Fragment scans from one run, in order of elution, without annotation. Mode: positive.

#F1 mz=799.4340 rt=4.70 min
w [<5%]: 197.139, 596.357 | m [5-20%]: 196.133 | vs [>50%]: 799.434

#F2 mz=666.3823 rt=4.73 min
m [5-20%]: 546.326, 638.380, 447.252, 567.312 | vs [>50%]: 666.381

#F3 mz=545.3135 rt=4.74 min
m [5-20%]: 215.150, 432.227, 187.150 | s [20-50%]: 186.149, 342.245 | vs [>50%]: 341.243, 214.144

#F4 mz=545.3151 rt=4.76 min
w [<5%]: 187.148 | m [5-20%]: 342.245, 215.146, 147.083 | s [20-50%]: 186.149 | vs [>50%]: 341.244, 214.144

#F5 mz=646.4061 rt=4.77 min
w [<5%]: 390.238, 545.332, 616.401, 265.156, 306.153, 359.197, 213.196 | m [5-20%]: 305.150, 315.169, 432.248, 333.181, 185.163, 531.317, 376.222, 404.215, 183.149, 646.413 | s [20-50%]: 100.112 | vs [>50%]: 644.402

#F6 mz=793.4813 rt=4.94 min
w [<5%]: 220.067, 790.463, 721.427 | m [5-20%]: 433.203, 722.419 | vs [>50%]: 793.484

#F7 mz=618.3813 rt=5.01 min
m [5-20%]: 558.017, 477.990, 393.975, 142.086, 351.957, 289.937, 475.993, 274.932, 391.970, 413.977, 451.283, 395.959, 311.947, 590.394 | s [20-50%]: 540.005 | vs [>50%]: 618.379

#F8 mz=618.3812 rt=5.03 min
m [5-20%]: 351.963, 289.944, 391.220, 415.977, 351.009, 419.218, 333.947, 455.987, 134.110, 575.375, 125.988, 353.956, 267.934, 142.085, 395.981, 309.951, 391.968, 413.978 | s [20-50%]: 540.007, 558.014, 331.953, 475.995, 393.970, 477.986 | vs [>50%]: 618.380

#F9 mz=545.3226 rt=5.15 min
w [<5%]: 405.246, 133.091, 342.240 | m [5-20%]: 165.110, 433.240, 214.145, 404.243, 186.148, 149.083, 121.065, 292.155 | s [20-50%]: 432.238, 274.142, 341.242 | vs [>50%]: 164.107, 545.319

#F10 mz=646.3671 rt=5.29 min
w [<5%]: 628.306, 204.104, 112.114 | m [5-20%]: 141.112, 282.190, 442.267, 168.103, 253.186, 196.130, 443.272, 439.274, 114.092, 644.012, 646.363, 644.399, 283.193, 312.180, 366.184 | s [20-50%]: 365.185 | vs [>50%]: 281.186, 140.107

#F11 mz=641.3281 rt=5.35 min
w [<5%]: 440.287, 240.087, 281.187, 439.274, 500.255, 266.078 | m [5-20%]: 312.182, 379.163, 410.234, 302.177, 140.108, 177.099, 438.235 | s [20-50%]: 195.108 | vs [>50%]: 641.329

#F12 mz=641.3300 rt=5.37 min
w [<5%]: 439.253, 196.108, 410.243, 244.133, 380.171, 301.173, 182.081, 197.116, 312.180, 200.067, 266.080, 395.184, 439.327, 411.237, 295.102, 255.170, 365.189, 267.114, 132.083, 535.250, 114.091, 240.087, 245.134, 470.216, 223.091, 249.166 | m [5-20%]: 266.114, 354.182, 379.162, 438.233, 177.098 | s [20-50%]: 195.110 | vs [>50%]: 641.330

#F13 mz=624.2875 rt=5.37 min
w [<5%]: 541.017, 217.085, 287.120, 269.937, 413.974, 371.967, 305.149, 353.957 | m [5-20%]: 540.006, 177.091, 477.989, 257.176, 400.176, 393.971, 142.086, 415.971, 330.142, 255.169, 475.991, 558.010, 256.170, 317.135, 527.233, 114.091, 455.986, 331.954, 289.944, 333.948, 309.954, 302.150, 500.245, 430.196 | s [20-50%]: 499.241, 286.115 | vs [>50%]: 622.029, 624.289

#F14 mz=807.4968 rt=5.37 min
w [<5%]: 313.169, 295.159, 168.100, 314.167 | vs [>50%]: 807.499

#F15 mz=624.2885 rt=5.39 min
w [<5%]: 500.246, 430.197, 177.090, 477.985, 287.118, 428.166, 457.982, 475.993, 558.024, 351.961, 393.970, 144.091, 217.080, 142.086, 143.088, 257.174, 331.953, 401.178, 317.137, 286.169 | m [5-20%]: 286.116, 499.241, 400.173, 255.173, 330.141, 302.148, 256.172, 540.009 | vs [>50%]: 624.288, 622.029

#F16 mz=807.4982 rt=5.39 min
w [<5%]: 551.361, 786.534, 313.166, 481.291, 331.187, 600.372, 803.484, 779.492 | vs [>50%]: 807.498

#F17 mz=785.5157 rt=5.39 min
w [<5%]: 214.163, 344.256, 318.183, 313.214, 584.333, 241.190, 446.267, 461.283, 259.204, 100.110, 242.195, 641.336 | m [5-20%]: 315.171, 156.102, 261.159, 114.056, 370.268, 233.130, 546.321, 545.333, 211.139, 169.103, 232.175, 213.159, 316.171, 186.112, 111.077, 378.240, 157.133, 128.105, 210.261, 576.385 | s [20-50%]: 168.101, 231.170 | vs [>50%]: 785.514, 210.149

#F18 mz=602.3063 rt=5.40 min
w [<5%]: 144.056, 197.127 | m [5-20%]: 178.094, 406.183, 505.252, 159.080, 162.069 | vs [>50%]: 177.091

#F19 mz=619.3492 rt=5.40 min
m [5-20%]: 365.185, 256.173, 177.091, 134.095 | s [20-50%]: 142.086, 114.092 | vs [>50%]: 255.170

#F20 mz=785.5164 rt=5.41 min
w [<5%]: 187.125, 398.262, 658.408, 378.243, 128.107, 196.134, 301.177, 234.123, 517.341, 580.357, 672.437 | m [5-20%]: 211.147, 114.056, 545.331, 156.100, 241.191, 232.173, 316.176, 313.212, 169.103, 213.157, 259.200, 345.252, 233.130, 186.114, 370.272, 126.052, 214.168, 157.134, 371.266, 546.334 | s [20-50%]: 231.169, 315.169 | vs [>50%]: 785.517, 210.149, 168.101

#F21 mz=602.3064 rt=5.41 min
w [<5%]: 407.190, 602.308 | m [5-20%]: 406.183, 505.248, 477.257, 197.131, 159.080, 144.056, 129.068 | s [20-50%]: 178.093 | vs [>50%]: 177.090

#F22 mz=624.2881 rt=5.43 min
w [<5%]: 500.245, 397.295, 477.989, 475.996, 455.985 | m [5-20%]: 540.006, 499.240, 177.091, 400.171, 558.015, 286.115, 413.974, 393.969, 331.953, 289.944 | vs [>50%]: 622.028, 624.287

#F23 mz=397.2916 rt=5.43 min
w [<5%]: 331.217, 145.101 | m [5-20%]: 395.196, 297.297 | s [20-50%]: 296.292 | vs [>50%]: 397.292

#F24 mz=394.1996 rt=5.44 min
m [5-20%]: 283.261, 114.092, 358.300, 266.253, 152.053, 265.252, 166.072, 186.111, 111.078 | s [20-50%]: 357.298 | vs [>50%]: 394.196

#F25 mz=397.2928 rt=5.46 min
w [<5%]: 395.203, 394.295, 297.300 | m [5-20%]: 296.294 | vs [>50%]: 397.293

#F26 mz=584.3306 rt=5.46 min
w [<5%]: 426.237, 344.193, 346.196, 449.249, 345.203, 222.121, 275.146, 186.088 | m [5-20%]: 581.366, 582.369, 454.225, 448.241 | vs [>50%]: 584.330

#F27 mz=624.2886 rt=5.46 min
w [<5%]: 291.935, 397.294, 255.165, 289.937, 455.979, 329.957, 225.935, 268.985, 286.115 | m [5-20%]: 624.286, 540.005, 477.993, 393.968, 558.016, 475.991, 413.973, 267.939, 499.241, 331.954, 274.934 | vs [>50%]: 622.030

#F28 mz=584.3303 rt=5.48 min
w [<5%]: 161.064, 394.790, 275.147, 306.134, 153.090, 274.141, 135.078, 199.111, 448.240, 122.057, 345.199, 307.172 | m [5-20%]: 582.374, 581.366, 344.194, 454.228, 426.240 | vs [>50%]: 584.330

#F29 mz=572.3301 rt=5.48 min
w [<5%]: 322.164 | m [5-20%]: 415.223, 301.151, 363.186, 544.342, 416.225 | vs [>50%]: 572.329

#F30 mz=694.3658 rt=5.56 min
w [<5%]: 278.140, 361.234, 440.220, 641.321, 167.094, 289.160, 356.280, 343.166, 296.171, 458.245, 121.065, 112.075, 457.228, 223.109, 418.236, 327.181, 310.143 | m [5-20%]: 288.158, 439.221, 260.161, 152.070, 165.110 | s [20-50%]: 164.107 | vs [>50%]: 694.366

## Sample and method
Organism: Cyanobacteria
Mass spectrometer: maXis
Project: Cyanobacteria Plate 32 33 34
Keywords: cyanobacterial extracts
Accession: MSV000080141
